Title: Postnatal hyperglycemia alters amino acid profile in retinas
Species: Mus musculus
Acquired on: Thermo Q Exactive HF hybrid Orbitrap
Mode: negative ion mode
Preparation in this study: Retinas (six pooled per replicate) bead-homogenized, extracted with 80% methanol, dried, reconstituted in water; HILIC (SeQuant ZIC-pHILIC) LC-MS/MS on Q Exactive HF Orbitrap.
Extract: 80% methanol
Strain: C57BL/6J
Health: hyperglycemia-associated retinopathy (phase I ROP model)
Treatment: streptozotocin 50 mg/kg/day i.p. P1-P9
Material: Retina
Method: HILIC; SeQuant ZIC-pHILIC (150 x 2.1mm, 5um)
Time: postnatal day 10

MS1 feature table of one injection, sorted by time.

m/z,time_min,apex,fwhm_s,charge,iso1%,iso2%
666.0624,12.70,2.2e4,16,-,-,-
148.9634,12.70,1.7e4,14,-,-,-
197.1033,12.70,1.7e4,17,-,-,-
409.0427,12.72,8.6e4,8,1,13,-
280.1034,12.72,8.3e4,15,1,11,-
421.0386,12.72,7.0e4,9,1,13,-
297.9551,12.72,6.3e4,9,-,-,-
332.5271,12.72,5.1e4,9,2,22,-
275.0817,12.72,2.9e4,15,-,-,-
190.9703,12.72,2.6e4,19,-,-,-
408.0464,12.72,2.0e4,9,-,-,-
661.0467,12.72,1.6e4,6,-,-,-
259.9702,12.74,1.0e5,15,-,-,-
379.0075,12.74,7.2e4,10,-,-,-
427.0533,12.74,5.8e4,8,1,25,-
141.0076,12.74,5.7e4,14,-,-,-
439.0491,12.74,5.0e4,8,-,-,-
463.0637,12.74,4.8e4,10,-,-,-
618.0041,12.74,3.0e4,8,-,-,-
498.9669,12.74,2.8e4,7,-,-,-
366.9735,12.74,2.2e4,8,-,-,-
384.9842,12.74,2.0e4,7,-,-,-
520.0267,12.74,2.0e4,8,-,-,-
377.9214,12.74,1.8e4,12,-,-,-
330.9524,12.74,1.8e4,8,-,-,-
201.0508,12.74,1.6e4,13,-,-,-
298.0234,12.76,1.1e5,11,-,-,-
357.9472,12.76,6.0e4,14,-,-,-
316.0339,12.76,4.9e4,26,1,25,-
337.0110,12.76,3.9e4,10,-,-,-
476.9843,12.76,3.1e4,10,-,-,-
378.0803,12.76,2.8e4,8,-,-,-
715.9819,12.76,2.7e4,10,-,-,-
240.0177,12.76,2.4e4,19,-,-,-
694.9200,12.76,2.1e4,8,-,-,-
91.0388,12.76,2.0e4,11,-,-,-
245.0062,12.76,1.7e4,15,-,-,-
425.0380,12.76,1.5e4,8,-,-,-
96.9592,12.79,1.2e5,4,-,-,-
261.0282,12.79,1.1e5,14,-,-,-
